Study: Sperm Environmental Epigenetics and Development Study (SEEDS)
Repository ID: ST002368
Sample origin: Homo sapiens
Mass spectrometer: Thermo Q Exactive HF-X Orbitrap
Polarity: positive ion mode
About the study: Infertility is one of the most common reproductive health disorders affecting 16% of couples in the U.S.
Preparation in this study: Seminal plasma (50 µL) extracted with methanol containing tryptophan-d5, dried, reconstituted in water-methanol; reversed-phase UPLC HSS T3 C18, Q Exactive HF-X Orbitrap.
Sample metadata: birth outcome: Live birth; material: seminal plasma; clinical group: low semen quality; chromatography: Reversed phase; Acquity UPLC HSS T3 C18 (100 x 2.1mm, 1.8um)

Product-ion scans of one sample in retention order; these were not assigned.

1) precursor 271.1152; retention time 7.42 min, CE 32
84.9599(289)
123.0431(192)
137.0578(382)
197.0798(999)
200.9170(528)
256.9084(607)

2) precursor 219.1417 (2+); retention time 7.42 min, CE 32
55.0545(111)
83.0856(156)
114.1030(201)
132.0793(60)
139.0865(185)
146.0952(60)
156.9919(59)
160.0918(247)
161.0115(76)
162.1292(78)
169.0975(339)
173.0119(65)
173.0491(118)
175.0017(93)
187.0016(354)
190.9947(128)
191.0572(87)
201.0474(113)
205.0123(999)
206.9799(89)
210.1370(84)
234.1493(85)

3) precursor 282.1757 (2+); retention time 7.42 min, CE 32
70.0649(45)
72.0809(61)
110.0716(118)
129.6424(50)
175.1200(64)
177.8657(56)
200.2007(47)
213.8859(61)
227.1666(54)
231.1727(44)
235.8704(61)
236.1706(732)
236.6734(202)
253.8822(226)
259.1729(999)
259.6707(264)
267.8941(66)
284.3752(51)
285.0158(75)
300.0630(389)
301.0641(72)
443.0336(52)

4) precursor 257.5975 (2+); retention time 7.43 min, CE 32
84.9595(187)
136.9302(88)
154.9411(69)
182.9083(119)
183.9124(69)
196.9226(78)
198.9047(72)
199.6037(74)
200.9185(100)
216.9138(137)
224.9180(240)
227.4499(63)
227.5682(135)
229.9290(57)
239.5868(106)
242.9289(999)
243.0188(112)
243.9320(119)
248.5918(515)
249.0921(106)
257.5975(130)
260.9385(103)

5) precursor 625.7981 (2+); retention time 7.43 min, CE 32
101.0710(110)
102.0552(66)
110.0715(605)
120.0809(999)
121.0844(120)
129.1023(468)
136.0755(150)
182.0816(59)
235.1185(73)
237.1251(78)
240.1337(75)
319.1397(63)
462.3037(73)
604.8248(112)
605.3256(108)
621.3141(182)
621.5237(198)
621.7260(129)
693.3514(133)
693.6019(60)
702.3636(85)
786.4099(57)

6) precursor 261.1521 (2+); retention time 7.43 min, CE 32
84.0805(783)
98.0965(352)
101.0066(338)
102.1341(307)
112.1120(634)
129.1028(601)
131.0852(594)
135.0134(418)
140.4406(329)
147.1121(353)
156.0759(343)
201.0454(415)
213.0987(882)
216.0830(368)
220.8777(358)
252.2063(772)
252.7117(999)
302.7949(531)

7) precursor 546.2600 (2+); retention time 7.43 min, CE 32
84.0444(67)
86.0966(101)
110.0714(135)
120.0813(999)
121.0845(69)
129.1025(98)
249.1238(125)
267.1336(261)
356.6548(98)
390.6851(63)
399.1992(372)
399.6996(104)
413.1971(77)
460.2819(76)
472.7325(67)
501.2022(102)
537.2577(111)
615.2493(384)
616.2485(77)
797.3875(110)
825.3876(330)
826.3927(122)

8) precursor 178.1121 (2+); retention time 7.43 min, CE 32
72.9374(142)
83.9293(73)
84.9599(373)
85.9626(118)
88.0217(380)
90.9476(116)
102.9478(86)
105.9340(99)
116.9644(72)
118.9430(110)
127.9560(157)
132.0811(191)
132.9591(148)
132.9801(93)
145.9676(446)
146.0336(91)
150.9687(62)
161.0117(93)
163.9783(217)
170.0975(196)
170.5999(212)
178.1134(999)

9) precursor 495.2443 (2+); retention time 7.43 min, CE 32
70.0657(250)
72.0810(766)
84.0445(178)
84.0802(133)
86.0961(164)
87.0552(173)
110.0716(999)
127.0866(202)
141.1029(138)
169.0969(137)
186.1234(385)
201.1237(132)
418.2972(126)
481.7493(116)
486.2627(147)
510.6150(147)
516.6201(296)
516.9600(117)
554.9643(121)
581.9758(151)
587.9918(444)
588.3181(255)

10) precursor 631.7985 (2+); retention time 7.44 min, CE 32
93.0454(54)
101.0710(104)
110.0715(999)
120.0810(264)
129.1028(239)
136.0756(325)
147.0775(51)
165.0549(57)
182.0828(72)
201.1239(98)
209.1411(69)
237.1283(115)
416.2591(49)
442.2710(96)
616.2861(48)
623.5428(58)
627.5466(74)
627.7955(91)
628.0594(70)
628.2998(51)
631.7999(126)
702.3365(52)

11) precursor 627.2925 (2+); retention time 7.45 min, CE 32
98.0966(49)
110.0715(589)
112.1123(85)
113.0708(118)
114.0553(50)
120.0809(126)
129.1023(96)
211.1812(102)
212.1399(360)
225.0965(54)
240.1347(189)
243.1080(75)
552.7745(65)
596.2899(74)
596.7912(79)
605.2981(999)
605.7961(501)
756.3655(148)
757.3765(64)
871.3934(127)
970.4614(156)
971.4448(51)

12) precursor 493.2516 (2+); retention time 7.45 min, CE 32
70.0655(138)
72.0810(999)
88.0393(165)
110.0716(210)
113.0709(316)
114.0557(149)
141.0658(95)
152.0709(132)
187.1093(153)
195.1131(144)
212.1398(952)
213.1278(101)
215.1047(113)
239.1507(158)
240.1342(488)
251.1410(145)
463.2203(131)
532.2733(762)
533.2770(132)
647.3037(402)
746.3691(584)
747.3807(151)

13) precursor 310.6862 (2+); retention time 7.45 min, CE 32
84.0445(282)
110.0716(205)
130.0501(437)
156.0761(114)
205.6436(82)
219.1678(149)
233.1644(225)
233.6660(65)
247.1626(269)
247.6603(85)
256.1682(264)
256.6735(91)
264.6814(110)
270.1654(192)
270.6668(97)
278.6765(63)
287.6839(609)
288.1843(227)
293.1677(70)
310.6860(999)
336.2542(155)
456.2818(69)

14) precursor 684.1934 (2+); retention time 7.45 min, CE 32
101.0706(25)
110.0716(180)
120.0806(23)
129.1018(49)
130.0500(23)
136.0752(34)
147.0756(16)
156.0762(18)
195.0820(14)
201.1238(17)
217.1080(19)
235.1202(19)
640.3292(15)
649.3314(15)
652.3022(16)
666.3311(17)
684.1847(999)
807.0431(27)
807.3742(22)
857.4421(17)
1345.3624(188)
1346.3602(151)

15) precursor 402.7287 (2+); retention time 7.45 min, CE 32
60.4143(107)
61.9663(126)
84.0448(358)
84.0810(347)
92.2597(122)
93.0672(135)
102.0556(264)
110.0716(246)
129.1032(138)
148.0625(185)
195.0885(249)
215.9916(134)
239.0500(138)
259.8972(101)
317.2112(129)
327.3018(167)
402.7302(999)
426.2741(153)

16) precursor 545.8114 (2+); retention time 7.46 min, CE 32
84.0443(71)
86.0966(111)
87.0555(69)
110.0715(124)
120.0813(999)
129.1022(69)
249.1240(101)
267.1339(293)
348.1400(66)
356.6557(90)
386.1769(72)
390.6852(77)
399.1986(591)
413.1961(134)
472.7353(100)
486.7287(76)
501.2056(97)
537.2559(133)
598.2201(74)
615.2485(342)
797.3896(119)
825.3872(363)

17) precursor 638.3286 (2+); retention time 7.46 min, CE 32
101.0712(252)
102.0552(228)
110.0715(999)
112.1123(432)
120.0810(370)
129.1024(385)
130.0501(157)
136.0747(160)
147.0767(152)
211.1807(489)
239.1761(177)
255.1706(237)
627.3297(234)
627.5828(175)
714.0294(250)
714.3631(325)
750.7115(204)
751.0427(424)
751.3746(304)
751.7067(161)
756.7135(304)
757.0512(320)

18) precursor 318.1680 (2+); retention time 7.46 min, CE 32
72.0807(100)
81.0706(117)
84.0810(128)
95.5817(69)
110.0709(495)
130.0511(95)
156.0772(999)
178.0982(80)
202.8720(124)
218.8701(97)
220.8833(117)
295.6754(95)

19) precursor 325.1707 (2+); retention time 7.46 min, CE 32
70.8760(124)
84.0810(254)
120.0796(141)
130.5353(147)
148.8300(123)
152.0562(999)
202.8723(218)
205.8434(164)
220.8771(218)
250.1862(487)
250.6882(159)
273.1886(355)
296.1911(444)
296.6908(142)
301.6955(177)
314.9656(141)
315.7032(174)

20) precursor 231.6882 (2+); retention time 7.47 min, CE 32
55.0546(487)
72.0809(591)
81.0336(869)
83.0856(676)
84.0810(414)
84.9594(265)
85.0286(991)
112.1123(465)
143.0702(446)
164.0573(499)
173.0808(436)
173.1309(923)
175.0959(231)
183.9120(999)
199.0212(293)
199.1469(417)
199.9454(313)
203.0168(265)
214.1685(444)
217.0334(653)
217.9537(479)
391.2914(313)

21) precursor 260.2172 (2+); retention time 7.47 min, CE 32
58.0655(210)
72.4138(117)
84.0812(408)
85.0288(285)
112.1125(367)
167.9199(206)
168.9257(472)
183.9118(719)
185.9288(760)
186.9356(209)
203.9378(835)
213.9214(281)
213.9604(999)
219.8714(171)
227.9348(782)
227.9831(152)
231.9703(624)
250.6607(395)
251.1187(380)
251.7033(853)
260.2152(605)
391.3024(116)

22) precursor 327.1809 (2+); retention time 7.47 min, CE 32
107.0492(130)
110.0714(113)
119.0493(175)
123.0442(310)
147.0441(218)
165.0547(267)
222.1583(64)
272.1705(51)
281.1757(367)
281.6768(115)
295.1743(48)
304.1781(939)
304.6794(319)
327.1809(999)
334.2378(277)
335.2421(47)
443.3001(62)
489.3044(50)

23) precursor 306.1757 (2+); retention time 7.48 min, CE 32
58.3751(47)
81.0702(49)
84.0448(64)
103.0541(54)
107.0486(50)
108.0805(145)
110.0718(109)
120.0810(117)
131.0511(63)
131.0855(88)
146.0603(74)
208.1380(46)
219.8688(45)
251.1659(55)
260.1692(425)
260.6713(164)
280.1865(46)
282.6809(69)
283.1732(999)
283.6758(295)
296.6826(59)
481.3256(58)

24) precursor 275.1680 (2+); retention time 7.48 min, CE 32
53.2120(42)
69.0705(162)
84.0811(271)
110.0716(83)
186.1273(92)
204.9112(56)
220.1583(76)
229.1616(375)
229.6658(98)
234.8871(58)
242.9294(83)
252.1651(999)
252.6643(272)
260.9041(174)
265.6654(227)
266.1658(107)
275.1673(645)
280.1913(104)
306.2103(51)

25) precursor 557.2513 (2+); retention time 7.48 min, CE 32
84.0810(21)
86.0966(26)
87.0556(21)
110.0718(58)
120.0812(81)
252.0589(51)
367.0853(37)
385.2039(22)
392.1936(32)
442.7164(164)
443.2174(63)
498.2148(32)
500.2303(40)
500.7294(22)
506.7270(57)
526.2482(28)
548.2491(25)
548.7390(135)
549.2377(59)
557.2504(999)
747.4124(25)
862.4479(31)

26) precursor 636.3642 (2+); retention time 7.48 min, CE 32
101.0711(591)
102.0554(239)
110.0717(999)
120.0810(495)
129.1024(731)
130.0502(432)
136.0759(453)
147.0767(392)
185.1651(720)
213.1601(399)
231.0972(244)
259.0934(162)
261.1564(311)
360.2258(265)
459.2959(160)
521.2863(280)
530.2900(166)
723.3707(167)
723.7051(158)
760.3857(157)
931.5074(290)
1059.5718(188)

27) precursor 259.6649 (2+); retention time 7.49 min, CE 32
84.0809(395)
84.9599(367)
85.0281(271)
112.1125(274)
127.0500(382)
164.9000(293)
167.9175(454)
168.9258(444)
170.1193(405)
183.9122(785)
185.9285(659)
203.9393(619)
212.9458(419)
213.9200(354)
213.9600(999)
218.8689(445)
227.9389(546)
231.9698(688)
244.9285(363)
250.6584(320)
251.1153(330)
251.7041(830)

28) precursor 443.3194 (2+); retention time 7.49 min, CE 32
72.0807(422)
81.0698(132)
84.0444(141)
84.0811(418)
86.0959(165)
110.0714(307)
112.1120(447)
120.0799(81)
129.1027(104)
129.1388(145)
187.1074(110)
194.6786(109)
334.2426(114)
397.2254(191)
425.2128(965)
425.8102(120)
434.3130(455)
434.8088(304)
443.3199(999)

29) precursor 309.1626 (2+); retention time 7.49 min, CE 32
72.9378(126)
84.0808(407)
110.0716(740)
130.0864(133)
152.5795(134)
153.0410(999)
156.0770(476)
163.0748(167)
169.0461(192)
190.8733(151)
201.1619(205)
208.8831(324)
218.8694(245)
224.1634(216)
236.8786(163)
262.8934(483)
268.6642(147)
275.1407(377)
291.6677(143)
295.9354(125)
300.1800(215)
466.3229(143)

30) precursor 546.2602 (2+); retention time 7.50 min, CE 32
86.0966(68)
87.0554(97)
115.0867(61)
120.0813(999)
249.1229(105)
267.1344(291)
348.1399(80)
356.6546(85)
386.1761(66)
390.6858(85)
399.1990(537)
399.7010(181)
413.1967(131)
472.7335(95)
486.7294(64)
501.2093(75)
537.2587(80)
598.2236(86)
615.2490(260)
797.3940(86)
825.3866(318)
826.3820(86)
